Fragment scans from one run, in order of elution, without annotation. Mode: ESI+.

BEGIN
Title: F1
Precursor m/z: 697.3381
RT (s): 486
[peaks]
- mz=581.2427 int=999
- mz=637.3054 int=739
- mz=582.2464 int=325
- mz=659.2878 int=319
- mz=638.3096 int=272
- mz=525.1797 int=215
- mz=393.0856 int=155
- mz=337.0226 int=83
- mz=660.2921 int=78
- mz=583.2491 int=66
- mz=526.1828 int=55
- mz=639.3101 int=55
END

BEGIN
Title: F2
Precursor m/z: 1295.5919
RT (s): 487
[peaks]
- mz=659.2881 int=999
- mz=660.2897 int=327
- mz=638.3082 int=118
- mz=637.3058 int=101
- mz=661.2913 int=73
- mz=677.3054 int=32
END

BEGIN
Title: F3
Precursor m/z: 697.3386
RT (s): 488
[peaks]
- mz=581.2431 int=999
- mz=637.3072 int=698
- mz=659.2885 int=402
- mz=582.2465 int=280
- mz=525.1808 int=254
- mz=638.3096 int=249
- mz=393.0862 int=208
- mz=660.2908 int=103
- mz=337.0230 int=102
- mz=526.1834 int=55
- mz=639.3117 int=54
- mz=583.2482 int=52
- mz=147.1142 int=50
- mz=469.1186 int=46
END

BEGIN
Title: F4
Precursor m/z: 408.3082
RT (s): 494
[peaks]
- mz=250.1763 int=999
- mz=266.1721 int=343
- mz=206.1496 int=312
- mz=94.0241 int=270
- mz=164.1023 int=232
- mz=81.0171 int=225
- mz=178.1177 int=225
- mz=406.2635 int=184
- mz=251.1800 int=152
- mz=150.0872 int=149
- mz=192.1326 int=121
- mz=136.0713 int=113
- mz=221.1743 int=96
- mz=137.0803 int=80
END

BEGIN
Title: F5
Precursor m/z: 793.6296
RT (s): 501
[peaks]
- mz=221.1734 int=999
- mz=250.1769 int=840
- mz=266.1723 int=274
- mz=251.1815 int=130
- mz=222.1757 int=124
- mz=206.1493 int=121
- mz=81.0175 int=114
- mz=178.1173 int=111
- mz=362.3026 int=108
- mz=249.1679 int=97
- mz=164.1030 int=86
- mz=220.1636 int=83
- mz=248.1628 int=69
- mz=605.5495 int=65
END

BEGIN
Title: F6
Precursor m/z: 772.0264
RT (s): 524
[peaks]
- mz=133.0856 int=999
- mz=184.0730 int=450
- mz=89.0595 int=404
- mz=144.0755 int=351
- mz=123.0399 int=226
- mz=188.0998 int=204
- mz=333.1893 int=194
- mz=177.1090 int=182
- mz=197.0803 int=182
- mz=221.1393 int=164
- mz=377.2126 int=156
- mz=117.0900 int=142
- mz=369.1906 int=131
- mz=254.1492 int=109
END

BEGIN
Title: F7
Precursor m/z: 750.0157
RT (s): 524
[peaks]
- mz=133.0850 int=999
- mz=177.1112 int=655
- mz=166.0907 int=493
- mz=89.0576 int=482
- mz=144.0747 int=328
- mz=333.1877 int=328
- mz=421.2462 int=266
- mz=377.2097 int=206
- mz=131.0679 int=166
- mz=745.4261 int=159
- mz=289.1672 int=156
- mz=747.5429 int=152
- mz=239.1474 int=150
- mz=71.0854 int=147
END

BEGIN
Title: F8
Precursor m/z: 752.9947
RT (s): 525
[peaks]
- mz=752.9929 int=999
- mz=89.0594 int=98
- mz=133.0848 int=97
- mz=144.0776 int=87
- mz=221.1374 int=85
- mz=377.2148 int=83
- mz=177.1098 int=80
- mz=166.0881 int=73
- mz=333.1920 int=55
- mz=232.1331 int=52
- mz=137.0570 int=45
- mz=255.1200 int=43
- mz=393.2215 int=41
END

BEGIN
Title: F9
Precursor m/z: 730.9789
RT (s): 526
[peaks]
- mz=730.9821 int=999
- mz=177.1105 int=136
- mz=184.0713 int=108
- mz=133.0833 int=96
- mz=144.0750 int=91
- mz=89.0597 int=68
- mz=188.1000 int=55
- mz=377.2083 int=47
- mz=166.0906 int=41
- mz=640.3572 int=40
- mz=123.0400 int=36
END

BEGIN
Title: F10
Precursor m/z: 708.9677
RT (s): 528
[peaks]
- mz=708.9635 int=999
- mz=133.0836 int=210
- mz=89.0584 int=206
- mz=177.1099 int=81
- mz=707.3759 int=75
- mz=166.0889 int=59
END

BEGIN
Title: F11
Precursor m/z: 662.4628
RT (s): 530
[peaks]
- mz=133.0846 int=999
- mz=177.1113 int=906
- mz=89.0592 int=749
- mz=166.0896 int=452
- mz=221.1373 int=234
- mz=144.0755 int=226
- mz=102.0654 int=210
- mz=123.0392 int=210
- mz=197.0774 int=194
- mz=134.0870 int=151
- mz=375.1956 int=151
- mz=255.1133 int=149
- mz=137.0549 int=125
- mz=377.2199 int=122
END

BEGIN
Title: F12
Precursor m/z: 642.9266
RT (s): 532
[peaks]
- mz=642.9255 int=999
- mz=133.0839 int=184
- mz=89.0582 int=144
- mz=177.1100 int=119
- mz=209.0755 int=91
- mz=144.0781 int=72
- mz=138.0653 int=64
- mz=123.0486 int=59
- mz=221.1371 int=59
- mz=210.0848 int=58
- mz=235.1283 int=52
END

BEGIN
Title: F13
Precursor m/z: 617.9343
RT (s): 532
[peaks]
- mz=133.0839 int=999
- mz=540.0045 int=786
- mz=177.1118 int=730
- mz=89.0582 int=700
- mz=558.0173 int=412
- mz=477.9896 int=316
- mz=144.0742 int=268
- mz=221.1371 int=257
- mz=166.0892 int=238
- mz=475.9933 int=204
- mz=393.9695 int=197
- mz=413.9734 int=197
- mz=415.9733 int=193
- mz=455.9846 int=172
END

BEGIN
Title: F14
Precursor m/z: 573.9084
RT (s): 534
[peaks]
- mz=133.0846 int=999
- mz=177.1097 int=638
- mz=89.0591 int=447
- mz=144.0767 int=405
- mz=377.2152 int=225
- mz=221.1361 int=218
- mz=333.1903 int=170
- mz=166.0889 int=165
- mz=123.0401 int=164
- mz=421.2433 int=151
- mz=178.1126 int=149
- mz=569.3060 int=149
- mz=188.1047 int=146
- mz=181.0799 int=135
END

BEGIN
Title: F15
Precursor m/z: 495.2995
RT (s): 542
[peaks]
- mz=495.2993 int=999
- mz=493.3138 int=150
- mz=181.0837 int=61
- mz=267.1197 int=51
- mz=193.0830 int=41
- mz=211.0952 int=41
- mz=197.0758 int=40
END

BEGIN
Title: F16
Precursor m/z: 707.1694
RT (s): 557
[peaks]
- mz=707.1679 int=999
- mz=356.0685 int=54
- mz=357.0674 int=39
- mz=301.0611 int=38
- mz=300.0612 int=34
- mz=355.0622 int=34
- mz=197.0787 int=29
- mz=358.0682 int=28
- mz=287.0052 int=26
- mz=223.0594 int=26
- mz=285.0107 int=26
- mz=286.0073 int=26
- mz=372.1053 int=22
- mz=361.0227 int=20
END

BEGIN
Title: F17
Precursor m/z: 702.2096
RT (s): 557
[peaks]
- mz=355.0687 int=999
- mz=299.0608 int=499
- mz=223.0631 int=438
- mz=356.0682 int=355
- mz=359.0275 int=344
- mz=285.0085 int=270
- mz=371.0999 int=251
- mz=281.0504 int=218
- mz=341.0177 int=206
- mz=361.0275 int=166
- mz=429.0863 int=165
- mz=360.0318 int=156
- mz=225.0452 int=128
- mz=149.0424 int=126
END

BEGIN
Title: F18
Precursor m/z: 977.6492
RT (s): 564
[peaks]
- mz=527.3001 int=999
- mz=471.2370 int=708
- mz=415.1748 int=677
- mz=581.2405 int=480
- mz=637.2997 int=394
- mz=693.3647 int=348
- mz=528.3027 int=313
- mz=472.2413 int=269
- mz=731.4189 int=249
- mz=675.3542 int=222
- mz=416.1782 int=199
- mz=638.3046 int=192
- mz=619.2906 int=178
- mz=749.4270 int=166
END

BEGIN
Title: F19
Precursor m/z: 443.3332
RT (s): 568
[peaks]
- mz=443.3334 int=999
- mz=123.0393 int=138
- mz=441.2903 int=106
- mz=255.1179 int=73
- mz=311.1498 int=56
- mz=221.1139 int=55
END

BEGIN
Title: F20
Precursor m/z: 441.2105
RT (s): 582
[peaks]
- mz=121.0639 int=999
- mz=123.0402 int=899
- mz=311.1458 int=864
- mz=237.1064 int=819
- mz=165.0891 int=649
- mz=137.0579 int=584
- mz=439.3401 int=569
- mz=197.0784 int=564
- mz=195.1029 int=465
- mz=268.1206 int=465
- mz=209.0741 int=460
- mz=235.1278 int=455
- mz=309.1328 int=455
- mz=439.2273 int=410
END

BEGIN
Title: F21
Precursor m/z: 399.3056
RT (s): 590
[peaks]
- mz=399.3070 int=999
- mz=123.0384 int=179
- mz=121.0631 int=151
- mz=271.1519 int=81
- mz=255.1160 int=77
- mz=249.1183 int=68
- mz=135.1146 int=66
- mz=267.1231 int=63
- mz=233.1901 int=59
- mz=181.0797 int=57
- mz=139.1185 int=56
- mz=193.0810 int=56
- mz=209.0797 int=54
- mz=339.3432 int=53
END

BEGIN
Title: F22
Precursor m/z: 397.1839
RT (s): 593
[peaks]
- mz=209.0763 int=999
- mz=267.1149 int=872
- mz=165.0878 int=779
- mz=121.0673 int=705
- mz=338.3379 int=504
- mz=149.1327 int=490
- mz=179.1009 int=416
- mz=167.0679 int=411
- mz=237.1059 int=392
END

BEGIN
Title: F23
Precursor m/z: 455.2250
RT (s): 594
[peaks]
- mz=123.0414 int=999
- mz=209.0747 int=913
- mz=137.0561 int=626
- mz=193.0825 int=516
- mz=121.0612 int=478
- mz=253.1074 int=449
- mz=453.2070 int=449
- mz=163.0713 int=421
- mz=181.0842 int=382
- mz=124.0445 int=363
END

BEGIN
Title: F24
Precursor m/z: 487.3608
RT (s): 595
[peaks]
- mz=487.3615 int=999
- mz=209.0786 int=66
- mz=197.0758 int=64
- mz=195.1029 int=59
- mz=137.0543 int=50
- mz=485.3438 int=49
- mz=295.1570 int=48
- mz=223.0872 int=46
- mz=179.0670 int=45
- mz=267.1266 int=43
END

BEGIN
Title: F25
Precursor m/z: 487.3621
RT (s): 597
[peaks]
- mz=487.3590 int=999
- mz=123.0412 int=96
- mz=209.0776 int=66
- mz=121.0630 int=54
- mz=485.2615 int=45
- mz=255.1211 int=39
- mz=197.0786 int=38
- mz=485.2327 int=38
- mz=180.1097 int=38
- mz=399.1985 int=37
END

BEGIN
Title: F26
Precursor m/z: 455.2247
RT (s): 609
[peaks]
- mz=123.0377 int=999
- mz=267.1186 int=953
- mz=223.0934 int=699
- mz=251.1236 int=614
- mz=455.2286 int=614
- mz=453.2238 int=561
- mz=89.0591 int=536
- mz=209.0783 int=509
- mz=165.0516 int=503
- mz=197.0759 int=503
- mz=452.2941 int=496
END

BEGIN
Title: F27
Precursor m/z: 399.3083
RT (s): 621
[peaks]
- mz=399.3076 int=999
- mz=209.0808 int=109
- mz=121.0660 int=102
- mz=165.0901 int=96
- mz=267.1186 int=78
- mz=123.0387 int=73
- mz=397.1765 int=53
- mz=237.1087 int=52
- mz=251.0868 int=50
- mz=239.0873 int=49
- mz=255.1228 int=47
- mz=197.1153 int=46
- mz=191.0662 int=44
- mz=137.0609 int=43
END

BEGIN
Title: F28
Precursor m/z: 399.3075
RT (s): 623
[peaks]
- mz=399.3073 int=999
- mz=165.0882 int=85
- mz=121.0625 int=77
- mz=255.1198 int=74
- mz=209.0778 int=70
- mz=123.0396 int=65
- mz=338.3406 int=63
- mz=207.0948 int=54
- mz=227.1267 int=47
- mz=163.0730 int=43
- mz=107.0825 int=41
- mz=397.1781 int=38
- mz=341.1495 int=36
- mz=397.2174 int=36
END

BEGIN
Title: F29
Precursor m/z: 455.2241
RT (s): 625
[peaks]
- mz=209.0779 int=999
- mz=267.1167 int=465
- mz=137.0564 int=431
- mz=453.2040 int=394
- mz=193.0852 int=360
- mz=311.1447 int=356
- mz=455.2279 int=333
- mz=453.2423 int=322
- mz=251.1246 int=288
END

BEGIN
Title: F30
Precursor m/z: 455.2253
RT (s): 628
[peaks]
- mz=123.0399 int=999
- mz=181.0835 int=691
- mz=209.0788 int=539
- mz=223.0966 int=489
- mz=249.1109 int=460
- mz=239.1531 int=399
- mz=163.0742 int=386
- mz=137.0550 int=362
- mz=251.1269 int=358
- mz=191.0703 int=354
- mz=97.0613 int=337
- mz=281.1323 int=333
- mz=453.2230 int=333
- mz=237.1125 int=317
END

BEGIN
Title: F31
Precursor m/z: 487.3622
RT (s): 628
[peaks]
- mz=487.3600 int=999
- mz=123.0404 int=74
- mz=267.1192 int=74
- mz=121.0635 int=56
- mz=209.0827 int=51
- mz=137.0554 int=48
- mz=265.1074 int=43
- mz=109.0639 int=42
- mz=311.1812 int=40
- mz=181.0846 int=39
- mz=251.1263 int=38
END

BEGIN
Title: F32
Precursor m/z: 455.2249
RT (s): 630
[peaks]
- mz=209.0783 int=999
- mz=123.0408 int=763
- mz=267.1193 int=702
- mz=137.0572 int=668
- mz=453.2176 int=432
- mz=455.2295 int=375
- mz=452.2662 int=324
- mz=237.1096 int=314
- mz=177.0890 int=263
- mz=193.0812 int=257
END

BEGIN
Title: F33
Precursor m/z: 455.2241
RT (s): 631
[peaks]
- mz=209.0777 int=999
- mz=123.0406 int=618
- mz=193.0799 int=449
- mz=325.1527 int=439
- mz=207.0996 int=423
- mz=453.2018 int=319
- mz=453.2327 int=299
- mz=133.0835 int=293
- mz=163.0747 int=290
- mz=124.0465 int=257
- mz=137.0568 int=257
- mz=211.0914 int=254
- mz=195.0965 int=250
END

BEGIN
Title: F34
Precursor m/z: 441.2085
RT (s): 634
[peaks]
- mz=237.1082 int=999
- mz=181.0826 int=849
- mz=123.0403 int=671
- mz=133.0855 int=631
- mz=209.0752 int=582
- mz=251.1251 int=550
- mz=267.1195 int=526
- mz=137.0541 int=477
- mz=121.0612 int=461
- mz=233.1896 int=368
- mz=89.0585 int=360
- mz=124.0512 int=324
- mz=251.0860 int=320
- mz=307.1471 int=307
END

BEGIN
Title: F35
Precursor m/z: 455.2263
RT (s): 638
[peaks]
- mz=181.0816 int=999
- mz=123.0398 int=693
- mz=295.1541 int=682
- mz=133.0831 int=677
- mz=255.1245 int=571
- mz=207.0985 int=555
- mz=193.0824 int=539
- mz=195.0974 int=529
- mz=251.1250 int=529
- mz=177.0846 int=497
- mz=453.2067 int=481
- mz=209.0693 int=470
- mz=123.0796 int=460
- mz=197.0790 int=460
END

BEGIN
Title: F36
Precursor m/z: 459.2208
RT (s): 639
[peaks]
- mz=457.3510 int=999
- mz=123.0402 int=107
- mz=255.1144 int=75
- mz=179.0673 int=62
- mz=197.0781 int=57
- mz=137.0565 int=55
- mz=269.1334 int=54
- mz=193.1182 int=51
- mz=181.0827 int=49
- mz=193.0911 int=48
- mz=114.0673 int=47
END

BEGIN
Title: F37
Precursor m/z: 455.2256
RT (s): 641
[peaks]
- mz=209.0799 int=999
- mz=123.0409 int=827
- mz=195.0958 int=772
- mz=181.0818 int=688
- mz=453.2179 int=562
- mz=183.0625 int=504
- mz=121.0617 int=491
- mz=177.0924 int=399
- mz=223.0948 int=323
END

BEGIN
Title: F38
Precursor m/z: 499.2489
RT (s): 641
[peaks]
- mz=181.0807 int=999
- mz=237.1069 int=999
- mz=123.0402 int=793
- mz=255.1205 int=756
- mz=251.0883 int=693
- mz=195.0966 int=624
- mz=193.0820 int=565
- mz=309.1630 int=502
- mz=209.0769 int=486
- mz=209.1081 int=481
- mz=183.0592 int=476
- mz=223.0968 int=470
- mz=283.1804 int=449
- mz=89.0594 int=433
END

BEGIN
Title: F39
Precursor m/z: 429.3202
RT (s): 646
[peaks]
- mz=429.3182 int=999
- mz=209.0757 int=116
- mz=255.1213 int=62
- mz=123.0374 int=58
- mz=295.1504 int=56
- mz=223.0882 int=46
END

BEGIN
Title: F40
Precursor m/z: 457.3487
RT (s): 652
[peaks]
- mz=457.3493 int=999
- mz=123.0410 int=131
- mz=197.0762 int=78
- mz=255.1202 int=70
- mz=253.1025 int=62
- mz=165.0479 int=53
- mz=455.2549 int=48
- mz=267.1168 int=46
- mz=209.0793 int=45
END

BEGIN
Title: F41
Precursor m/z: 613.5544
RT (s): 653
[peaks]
- mz=613.5532 int=999
- mz=611.5250 int=167
- mz=133.0832 int=79
- mz=89.0590 int=75
- mz=123.0409 int=51
- mz=181.0792 int=48
- mz=237.1077 int=45
- mz=277.1471 int=40
- mz=165.0501 int=39
- mz=351.1815 int=37
- mz=611.3516 int=35
- mz=309.1641 int=35
- mz=197.0795 int=32
- mz=267.1254 int=31
END

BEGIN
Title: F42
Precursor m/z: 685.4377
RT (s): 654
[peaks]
- mz=685.4379 int=999
END

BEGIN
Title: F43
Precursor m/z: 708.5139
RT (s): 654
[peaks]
- mz=607.3921 int=999
- mz=551.3297 int=949
- mz=663.4562 int=900
- mz=495.2660 int=794
- mz=664.4606 int=455
- mz=608.3936 int=447
- mz=552.3347 int=348
- mz=496.2698 int=261
- mz=708.5143 int=230
- mz=439.1995 int=121
- mz=665.4608 int=101
- mz=609.3987 int=97
- mz=553.3334 int=91
- mz=497.2728 int=58
END

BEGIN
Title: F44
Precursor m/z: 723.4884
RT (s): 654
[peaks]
- mz=685.4373 int=999
- mz=551.3306 int=352
- mz=607.3925 int=326
- mz=686.4407 int=311
- mz=495.2671 int=291
- mz=663.4564 int=267
- mz=608.3971 int=148
- mz=664.4591 int=126
- mz=552.3329 int=118
- mz=496.2705 int=95
- mz=439.2024 int=60
- mz=687.4464 int=32
END

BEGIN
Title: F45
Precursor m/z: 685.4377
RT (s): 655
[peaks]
- mz=685.4377 int=999
END

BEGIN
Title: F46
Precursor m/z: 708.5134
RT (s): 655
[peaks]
- mz=607.3924 int=999
- mz=551.3305 int=995
- mz=495.2652 int=859
- mz=663.4550 int=756
- mz=608.3958 int=396
- mz=664.4597 int=380
- mz=552.3330 int=352
- mz=496.2698 int=304
- mz=708.5149 int=206
- mz=439.2061 int=154
- mz=553.3376 int=88
- mz=609.3995 int=87
- mz=665.4615 int=71
- mz=440.2078 int=65
END

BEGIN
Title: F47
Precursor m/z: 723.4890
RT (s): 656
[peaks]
- mz=685.4371 int=999
- mz=686.4413 int=332
- mz=551.3294 int=302
- mz=607.3907 int=273
- mz=495.2669 int=272
- mz=663.4561 int=185
- mz=552.3324 int=105
- mz=608.3970 int=102
- mz=496.2691 int=96
- mz=664.4606 int=83
- mz=439.2027 int=54
- mz=687.4404 int=35
END

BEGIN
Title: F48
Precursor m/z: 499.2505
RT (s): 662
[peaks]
- mz=123.0407 int=999
- mz=181.0804 int=633
- mz=497.2705 int=511
- mz=311.1411 int=470
- mz=209.0825 int=440
- mz=237.1110 int=429
- mz=223.0924 int=418
- mz=133.0870 int=407
- mz=251.1191 int=396
- mz=197.0783 int=366
- mz=238.1105 int=366
- mz=183.0629 int=359
- mz=309.1357 int=303
- mz=163.0719 int=296
END

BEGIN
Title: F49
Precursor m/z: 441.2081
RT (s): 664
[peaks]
- mz=237.1071 int=999
- mz=123.0391 int=814
- mz=439.2290 int=699
- mz=295.1509 int=535
- mz=197.0788 int=507
- mz=209.0755 int=356
- mz=179.0675 int=325
- mz=181.0806 int=319
- mz=225.0712 int=312
- mz=251.1247 int=257
- mz=137.0540 int=247
- mz=193.0830 int=244
- mz=195.1035 int=244
END

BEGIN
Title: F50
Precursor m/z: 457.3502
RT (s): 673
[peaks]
- mz=457.3512 int=999
- mz=123.0397 int=107
- mz=197.0775 int=88
- mz=237.1099 int=71
- mz=195.0977 int=62
- mz=455.2222 int=60
- mz=267.1240 int=59
- mz=179.0672 int=53
- mz=198.0799 int=52
- mz=177.0866 int=51
- mz=181.0821 int=50
- mz=235.1280 int=50
END

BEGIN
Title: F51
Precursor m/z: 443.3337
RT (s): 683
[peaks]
- mz=443.3333 int=999
- mz=123.0399 int=67
- mz=137.0559 int=56
- mz=255.1265 int=31
- mz=197.0772 int=30
- mz=311.1449 int=30
END

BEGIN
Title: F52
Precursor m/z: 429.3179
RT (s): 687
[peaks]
- mz=429.3175 int=999
- mz=209.0738 int=106
- mz=223.0972 int=78
END

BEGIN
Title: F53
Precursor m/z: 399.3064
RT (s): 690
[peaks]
- mz=399.3067 int=999
- mz=123.0391 int=130
- mz=197.0789 int=80
- mz=209.0749 int=69
- mz=267.1207 int=48
- mz=253.1096 int=46
- mz=183.0625 int=43
END

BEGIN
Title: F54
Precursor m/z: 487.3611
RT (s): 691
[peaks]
- mz=487.3581 int=999
- mz=181.0790 int=56
- mz=197.0784 int=49
- mz=237.1088 int=45
- mz=123.0389 int=39
- mz=209.0766 int=37
- mz=281.1334 int=35
- mz=321.1689 int=33
END

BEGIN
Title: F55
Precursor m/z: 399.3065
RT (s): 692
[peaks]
- mz=399.3058 int=999
- mz=209.0772 int=132
- mz=123.0405 int=103
- mz=237.1115 int=85
- mz=179.0621 int=49
- mz=341.1581 int=49
- mz=181.0826 int=46
- mz=267.1216 int=45
- mz=397.2958 int=44
- mz=271.1524 int=43
- mz=165.0489 int=42
END

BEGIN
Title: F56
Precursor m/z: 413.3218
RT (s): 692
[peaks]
- mz=413.3217 int=999
- mz=209.0748 int=104
- mz=255.1218 int=73
- mz=181.0874 int=68
- mz=251.0879 int=67
- mz=183.0587 int=56
- mz=179.0663 int=55
- mz=222.1190 int=54
- mz=123.0404 int=50
- mz=223.0964 int=50
END

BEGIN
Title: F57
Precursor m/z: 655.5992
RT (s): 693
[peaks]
- mz=655.5994 int=999
- mz=123.0412 int=66
- mz=237.1070 int=35
- mz=291.1595 int=35
- mz=253.1435 int=30
- mz=277.1365 int=30
- mz=179.0662 int=27
- mz=191.0653 int=25
- mz=181.0825 int=25
- mz=653.5437 int=23
- mz=295.1163 int=23
END

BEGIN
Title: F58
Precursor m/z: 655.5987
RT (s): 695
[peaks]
- mz=655.5986 int=999
- mz=295.1520 int=39
- mz=381.1896 int=38
- mz=351.1710 int=36
- mz=123.0406 int=36
- mz=253.1389 int=33
- mz=237.1077 int=32
- mz=133.0855 int=32
- mz=653.3977 int=30
- mz=265.1098 int=27
END

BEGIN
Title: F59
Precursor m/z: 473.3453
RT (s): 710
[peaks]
- mz=473.3436 int=999
- mz=123.0413 int=74
- mz=325.1301 int=56
- mz=471.3330 int=51
- mz=193.0816 int=51
- mz=415.2021 int=48
END

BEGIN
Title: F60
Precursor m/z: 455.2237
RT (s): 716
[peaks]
- mz=209.0755 int=999
- mz=123.0389 int=748
- mz=181.0806 int=546
- mz=193.0849 int=501
- mz=195.0971 int=408
- mz=455.2178 int=382
- mz=210.0825 int=315
- mz=207.0949 int=305
- mz=267.1166 int=299
- mz=295.1076 int=244
END

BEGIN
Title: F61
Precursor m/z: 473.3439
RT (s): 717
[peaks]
- mz=473.3430 int=999
- mz=123.0387 int=137
- mz=471.3233 int=87
- mz=137.0568 int=82
- mz=181.0815 int=82
- mz=209.0812 int=79
- mz=255.1247 int=60
- mz=197.0765 int=58
- mz=235.1352 int=45
END

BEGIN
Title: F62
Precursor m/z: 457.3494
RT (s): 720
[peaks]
- mz=457.3499 int=999
- mz=123.0421 int=168
- mz=197.0783 int=124
- mz=137.0541 int=104
- mz=237.1146 int=88
- mz=209.0794 int=78
- mz=255.1235 int=73
- mz=267.1158 int=71
- mz=132.9840 int=64
- mz=193.0819 int=55
- mz=325.1631 int=52
- mz=251.0900 int=50
END

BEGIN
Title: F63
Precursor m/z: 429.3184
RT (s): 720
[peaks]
- mz=429.3180 int=999
- mz=123.0409 int=108
- mz=209.0776 int=83
- mz=137.0547 int=68
- mz=138.0684 int=62
- mz=183.0609 int=61
- mz=181.0843 int=60
- mz=427.2268 int=55
- mz=427.2975 int=52
- mz=197.0715 int=51
- mz=255.1231 int=50
- mz=267.1221 int=49
- mz=237.1094 int=47
END

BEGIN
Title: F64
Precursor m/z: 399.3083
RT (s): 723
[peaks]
- mz=399.3082 int=999
- mz=123.0407 int=115
- mz=237.1073 int=81
- mz=121.0602 int=57
- mz=211.0940 int=54
- mz=209.0764 int=49
- mz=179.1062 int=37
- mz=267.1172 int=37
- mz=137.0564 int=35
- mz=397.2192 int=34
END

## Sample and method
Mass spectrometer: maXis
Run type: blank
Project: Urine Storage Study 5.16.22
Accession: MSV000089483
